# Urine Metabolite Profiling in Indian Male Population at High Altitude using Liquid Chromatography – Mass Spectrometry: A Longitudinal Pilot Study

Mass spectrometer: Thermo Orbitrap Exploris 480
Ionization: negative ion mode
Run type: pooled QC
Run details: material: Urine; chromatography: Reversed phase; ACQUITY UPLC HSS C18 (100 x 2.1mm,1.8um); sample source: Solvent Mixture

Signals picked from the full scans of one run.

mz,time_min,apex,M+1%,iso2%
154.998,2.10,4.0e6,14,-
248.970,2.10,3.9e6,-,-
188.092,2.10,3.7e6,-,-
320.091,2.10,1.9e6,-,-
119.035,2.12,1.3e7,-,-
178.053,2.12,1.0e7,-,-
206.038,2.12,8.3e6,21,-
216.033,2.12,7.0e6,8,-
467.129,2.12,4.5e6,19,-
151.061,2.12,3.8e6,-,-
204.087,2.12,3.0e6,-,-
287.070,2.12,1.8e6,-,-
234.991,2.13,1.1e7,-,-
367.044,2.13,9.3e6,13,-
315.082,2.13,8.9e6,14,-
425.082,2.13,8.8e6,20,-
447.106,2.13,8.1e6,20,-
269.077,2.13,7.3e6,11,-
154.998,2.13,7.1e6,8,-
137.035,2.13,5.2e6,-,-
491.059,2.13,5.1e6,-,-
392.118,2.13,3.4e6,21,-
573.178,2.13,2.4e6,30,-
448.138,2.13,2.0e6,-,-
111.009,2.15,1.1e7,6,-
125.024,2.15,1.1e7,-,-
246.043,2.15,9.5e6,10,-
214.017,2.15,5.0e6,-,-
301.055,2.15,4.9e6,12,-
194.942,2.15,2.8e6,-,-
250.074,2.15,2.5e6,-,-
417.150,2.15,1.9e6,-,-
202.071,2.17,1.1e7,11,-
488.133,2.17,7.6e6,-,-
451.120,2.17,2.8e6,25,-
218.988,2.17,2.7e6,-,-
224.059,2.17,1.9e6,-,-
433.108,2.17,1.8e6,-,-
227.996,2.17,1.8e6,-,-
200.056,2.18,6.5e6,11,-
307.989,2.18,4.7e6,-,-
133.050,2.18,3.3e6,-,-
338.945,2.18,2.2e6,-,-
203.996,2.20,1.1e7,-,-
460.981,2.20,5.6e6,-,-
439.000,2.20,4.8e6,-,-
131.035,2.20,3.7e6,-,-
423.021,2.20,3.2e6,-,-
139.040,2.20,2.9e6,-,-
316.963,2.20,2.5e6,-,-
460.034,2.20,2.5e6,-,-
621.043,2.20,2.3e6,-,-
226.388,2.20,2.3e6,-,-
262.074,2.20,1.9e6,-,-
219.996,2.22,6.7e6,-,-
400.092,2.22,4.7e6,-,-
197.807,2.22,4.6e6,-,-
222.991,2.22,4.1e6,-,-
290.069,2.22,3.9e6,16,-
534.127,2.22,3.8e6,28,-
195.810,2.22,3.8e6,-,-
497.114,2.22,3.7e6,-,-
232.975,2.22,3.4e6,-,-
153.019,2.22,3.0e6,-,-
199.804,2.22,3.0e6,-,-
182.033,2.22,2.2e6,-,-
380.886,2.22,2.1e6,-,-
177.009,2.22,1.9e6,-,-
142.051,2.23,4.2e6,-,-
279.003,2.23,4.2e6,-,-
250.986,2.23,2.1e6,-,-
219.005,2.23,2.0e6,-,-
144.066,2.25,1.6e7,9,-
161.045,2.25,5.0e6,-,-
227.022,2.25,2.9e6,-,-
374.076,2.25,1.9e6,-,-
568.072,2.26,3.0e6,-,-
191.055,2.28,1.3e7,-,-
642.165,2.28,1.2e7,30,5
113.024,2.28,9.7e6,-,-
542.197,2.28,5.6e6,29,-
527.150,2.28,3.6e6,26,-
326.097,2.28,2.8e6,-,-
701.171,2.28,2.1e6,-,-
617.163,2.28,2.0e6,-,-
482.092,2.28,1.9e6,-,-
477.123,2.28,1.8e6,-,-
232.082,2.28,1.7e6,-,-
518.095,2.30,4.5e6,-,-
290.033,2.30,4.2e6,-,-
357.067,2.30,3.1e6,-,-
127.040,2.30,2.1e6,-,-
590.117,2.30,2.0e6,-,-
325.106,2.30,1.9e6,-,-
576.101,2.32,8.6e6,30,-
129.055,2.32,2.1e6,-,-
113.024,2.33,1.1e7,6,-
1307.369,2.33,6.3e6,66,32
416.082,2.33,4.1e6,-,-
150.055,2.33,3.3e6,-,-
226.390,2.33,2.9e6,-,-
252.054,2.33,2.9e6,-,-
376.087,2.35,4.3e6,-,-
1307.870,2.35,3.5e6,120,-
703.181,2.35,2.4e6,-,-
342.082,2.35,1.8e6,-,-
275.054,2.36,4.1e6,-,-
326.074,2.36,3.7e6,-,-
1143.822,2.36,3.0e6,117,-
101.061,2.36,3.0e6,-,-
362.063,2.36,2.7e6,-,-
653.209,2.36,2.5e6,-,-
326.071,2.36,2.2e6,-,-
329.094,2.36,2.0e6,-,-
250.074,2.38,5.0e6,11,-
239.078,2.38,3.6e6,-,-
751.147,2.38,3.5e6,-,-
577.169,2.38,3.5e6,-,-
145.050,2.38,2.9e6,-,-
675.163,2.40,1.4e7,37,10
113.024,2.40,1.0e7,-,-
424.063,2.40,2.6e6,-,-
115.040,2.41,1.1e7,-,-
656.145,2.41,8.2e6,32,-
691.137,2.41,3.4e6,-,-
127.015,2.41,2.8e6,-,-
446.140,2.41,2.7e6,-,-
220.975,2.43,8.2e6,-,-
319.060,2.43,3.1e6,-,-
191.019,2.43,2.4e6,-,-
329.050,2.45,9.4e6,12,-
262.986,2.45,5.5e6,-,-
187.060,2.45,4.6e6,-,-
173.045,2.45,2.7e6,-,-
446.036,2.45,2.7e6,12,-
348.069,2.45,2.2e6,-,-
175.061,2.46,5.5e6,9,-
195.810,2.46,3.9e6,-,-
384.045,2.46,2.8e6,-,-
199.804,2.46,2.3e6,-,-
155.034,2.46,1.9e6,-,-
452.166,2.46,1.7e6,20,-
215.103,2.48,1.1e7,11,-
143.035,2.48,4.6e6,-,-
127.015,2.48,2.7e6,-,-
319.066,2.48,2.4e6,18,-
193.017,2.48,2.2e6,-,-
246.991,2.48,2.0e6,-,-
301.092,2.49,2.3e6,-,-
167.034,2.49,2.2e6,-,-
337.068,2.49,1.9e6,12,25
187.061,2.51,7.7e6,9,-
610.162,2.51,3.4e6,26,-
327.084,2.53,5.4e6,11,-
252.146,2.53,2.3e6,14,-
257.113,2.53,1.7e6,18,-
188.092,2.54,7.9e6,8,-
199.804,2.54,7.3e6,-,-
381.034,2.54,5.4e6,15,10
125.024,2.54,5.0e6,9,-
246.097,2.54,2.3e6,-,-
309.010,2.54,1.9e6,-,-
195.810,2.56,1.1e7,3,-
119.035,2.56,1.0e7,-,-
148.973,2.56,4.7e6,-,-
112.985,2.56,4.5e6,-,-
217.988,2.56,2.0e6,-,-
193.035,2.56,2.0e6,-,-
318.082,2.58,2.0e6,17,-
161.045,2.59,3.3e6,-,-
151.061,2.59,3.1e6,-,-
128.035,2.61,1.1e7,-,-
285.061,2.61,8.1e6,13,-
162.022,2.61,3.0e6,-,-
281.124,2.61,2.7e6,11,-
387.060,2.62,2.2e6,14,-
301.055,2.64,6.8e6,17,-
148.973,2.64,3.4e6,-,-
195.052,2.64,3.1e6,-,-
206.996,2.66,2.2e6,-,-
128.035,2.67,1.1e7,-,-
328.066,2.67,1.0e7,13,-
113.024,2.67,8.3e6,7,-
309.111,2.67,7.4e6,10,5
137.024,2.67,4.0e6,-,-
273.108,2.67,2.0e6,-,-
335.053,2.69,8.2e6,13,33
208.975,2.69,7.6e6,-,-
112.985,2.69,3.9e6,-,-
295.092,2.69,3.9e6,-,-
277.082,2.69,3.8e6,14,-
417.071,2.69,2.0e6,-,-
126.031,2.71,8.5e6,-,-
299.076,2.71,5.1e6,15,-
203.001,2.72,1.0e7,8,4
516.102,2.72,3.9e6,21,-
151.061,2.74,2.8e6,-,-
332.076,2.75,9.4e6,11,31
518.045,2.75,3.2e6,-,-
288.108,2.75,2.5e6,12,-
196.072,2.75,2.5e6,-,-
629.182,2.75,2.2e6,-,-
394.066,2.75,1.9e6,-,-
247.075,2.75,1.9e6,15,-
166.050,2.77,9.8e6,10,-
202.071,2.77,9.1e6,11,-
342.082,2.77,4.8e6,15,-
208.958,2.77,4.1e6,-,-
260.077,2.77,3.0e6,-,-
133.050,2.77,2.7e6,-,-
543.113,2.77,2.4e6,22,-
242.066,2.77,2.2e6,-,-
169.014,2.77,2.0e6,-,-
258.991,2.77,1.9e6,-,-
161.045,2.79,9.4e6,6,-
283.067,2.79,3.8e6,-,-
275.070,2.79,2.5e6,-,-
173.045,2.79,2.5e6,-,-
515.003,2.79,2.1e6,-,-
248.970,2.80,1.3e7,7,4
168.030,2.80,9.1e6,-,-
493.021,2.80,4.8e6,20,-
230.012,2.80,2.4e6,-,-
545.055,2.80,2.1e6,-,-
325.963,2.80,2.1e6,-,-
206.976,2.80,1.9e6,-,-
293.054,2.82,5.2e6,9,35
303.082,2.82,5.0e6,14,-
412.055,2.82,3.2e6,-,-
144.066,2.82,2.9e6,-,-
173.045,2.84,3.2e6,-,-
198.040,2.84,2.6e6,22,-
193.061,2.85,2.4e6,-,-
290.087,2.85,1.9e6,19,-
234.991,2.85,1.8e6,-,-
289.997,2.85,1.7e6,-,-
204.972,2.87,1.8e6,-,-
173.081,2.89,3.8e6,9,-
198.040,2.90,5.6e6,10,-
123.008,2.90,2.0e6,-,-
158.082,2.90,2.0e6,-,-
167.046,2.92,1.4e7,9,-
125.024,2.92,9.6e6,10,-
161.081,2.92,4.0e6,-,-
284.937,2.92,3.8e6,-,-
456.026,2.92,3.8e6,14,-
410.968,2.92,3.2e6,-,-
432.950,2.92,2.8e6,12,-
123.056,2.92,2.7e6,-,-
777.110,2.92,2.4e6,38,-
314.051,2.93,2.4e6,17,-
243.134,2.93,2.4e6,-,-
571.122,2.93,2.0e6,31,-
209.056,2.97,6.4e6,-,-
111.009,2.97,4.2e6,-,-
154.998,2.97,2.7e6,-,-
149.072,2.97,1.8e6,13,-
246.991,2.98,1.6e7,9,5
340.066,2.98,5.5e6,16,-
262.074,2.98,5.3e6,14,-
204.975,2.98,3.4e6,-,-
249.006,2.98,3.2e6,-,-
336.071,2.98,3.2e6,14,-
159.066,2.98,2.8e6,-,-
195.810,3.00,9.4e6,-,-
119.035,3.00,8.8e6,-,-
204.984,3.00,6.6e6,-,-
199.804,3.00,5.3e6,-,-
342.082,3.00,4.3e6,12,-
204.988,3.00,2.5e6,-,-
169.033,3.01,5.6e6,10,-
127.015,3.01,3.2e6,-,-
175.061,3.03,6.2e6,5,-
206.996,3.03,5.9e6,-,-
463.101,3.03,5.4e6,16,-
575.197,3.03,2.8e6,24,-
124.040,3.03,2.8e6,-,-
111.045,3.03,1.7e6,-,-
128.035,3.05,8.6e6,-,-
731.276,3.05,2.8e6,-,-
113.024,3.05,2.6e6,-,-
497.176,3.05,2.2e6,27,-
401.111,3.06,5.2e6,-,-
198.076,3.06,2.2e6,-,-
165.066,3.06,1.9e6,-,-
203.001,3.06,1.9e6,-,-
117.055,3.08,1.2e7,-,-
243.991,3.08,5.3e6,12,-
450.125,3.10,2.0e6,20,-
599.117,3.11,4.1e6,33,-
153.019,3.11,2.3e6,-,-
317.065,3.13,1.4e7,13,35
594.138,3.13,3.5e6,26,-
254.957,3.13,2.1e6,-,-
208.992,3.13,2.1e6,-,-
149.046,3.14,7.7e6,6,-
281.088,3.14,6.2e6,12,-
145.050,3.14,2.2e6,-,-
187.061,3.14,2.2e6,-,-
466.958,3.14,2.1e6,24,-
515.070,3.14,2.1e6,23,-
296.099,3.14,1.9e6,11,-
483.961,3.14,1.8e6,23,-
461.979,3.16,4.5e6,14,-
510.092,3.16,4.1e6,23,-
307.953,3.16,2.9e6,-,-
215.103,3.18,6.7e6,-,-
583.151,3.18,2.5e6,29,-
119.035,3.19,9.6e6,-,-
230.996,3.19,4.8e6,8,-
112.985,3.19,4.0e6,-,-
151.061,3.19,2.6e6,-,-
439.044,3.19,1.8e6,-,-
210.040,3.21,9.4e6,8,-
166.050,3.21,3.1e6,9,-
260.022,3.21,2.6e6,-,-
149.047,3.21,2.3e6,-,-
211.083,3.21,1.8e6,-,-
126.031,3.24,7.7e6,-,-
498.063,3.24,2.7e6,29,-
480.106,3.24,2.2e6,24,-
477.063,3.24,2.0e6,26,-
261.006,3.24,1.9e6,-,-
128.035,3.26,8.8e6,-,-
286.056,3.26,2.6e6,13,-
317.050,3.28,7.4e6,15,-
293.087,3.28,7.0e6,11,26
539.126,3.28,6.4e6,30,10
263.022,3.28,4.9e6,14,-
571.122,3.28,4.9e6,26,-
274.002,3.28,3.5e6,10,-
186.040,3.28,3.2e6,10,-
142.051,3.28,2.3e6,-,-
587.117,3.28,1.7e6,30,-
615.148,3.29,2.4e6,26,-
202.071,3.29,1.9e6,-,-
345.081,3.31,1.5e7,19,-
276.054,3.31,1.4e7,12,7
218.996,3.31,1.4e7,-,-
338.087,3.31,4.3e6,14,-
352.114,3.31,4.1e6,15,-
162.022,3.31,4.1e6,9,-
357.081,3.31,3.7e6,15,-
153.019,3.31,3.1e6,13,-
113.024,3.31,2.8e6,-,-
264.090,3.31,2.6e6,15,-
175.024,3.31,2.1e6,-,-
205.071,3.33,3.8e6,13,-
303.071,3.33,3.6e6,17,-
210.026,3.33,2.3e6,-,-
203.001,3.34,1.5e7,6,4
212.001,3.34,4.2e6,-,-
229.119,3.34,3.5e6,-,-
208.064,3.34,3.2e6,-,-
500.078,3.34,3.1e6,-,-
158.082,3.36,1.0e7,7,-
731.098,3.36,8.1e6,28,-
119.035,3.36,7.9e6,-,-
126.031,3.36,7.6e6,-,-
507.073,3.36,5.6e6,19,10
152.035,3.36,2.4e6,-,-
233.011,3.38,1.4e7,11,-
131.035,3.38,7.6e6,12,-
230.004,3.38,6.4e6,-,-
230.002,3.38,2.2e6,-,-
498.987,3.38,2.1e6,-,-
229.999,3.39,3.1e6,-,-
737.109,3.39,2.2e6,36,-
758.137,3.41,9.8e6,32,-
231.012,3.41,7.2e6,-,-
527.118,3.41,5.3e6,21,-
296.099,3.41,3.9e6,20,-
311.964,3.41,2.6e6,22,-
195.810,3.43,9.4e6,-,-
220.064,3.43,5.2e6,15,-
231.009,3.43,2.9e6,-,-
280.012,3.43,2.4e6,-,-
107.037,3.43,2.4e6,-,-
583.133,3.44,2.1e6,36,-
483.013,3.46,1.4e7,18,3
506.089,3.46,1.1e7,22,10
230.018,3.46,8.7e6,-,-
188.986,3.46,6.0e6,-,-
574.090,3.46,5.4e6,30,-
230.022,3.46,3.8e6,-,-
814.153,3.46,2.0e6,36,-
530.081,3.48,8.6e6,22,-
299.062,3.48,6.4e6,17,-
160.841,3.48,3.2e6,-,-
162.838,3.48,2.8e6,-,-
478.058,3.48,2.5e6,-,-
709.077,3.48,2.2e6,27,-
761.101,3.49,3.8e6,26,-
226.390,3.49,2.3e6,-,-
327.979,3.49,2.3e6,-,-
957.123,3.49,1.9e6,-,-
197.807,3.51,1.6e7,-,-
131.035,3.51,1.3e7,-,-
189.989,3.51,3.1e6,-,-
107.037,3.51,2.0e6,-,-
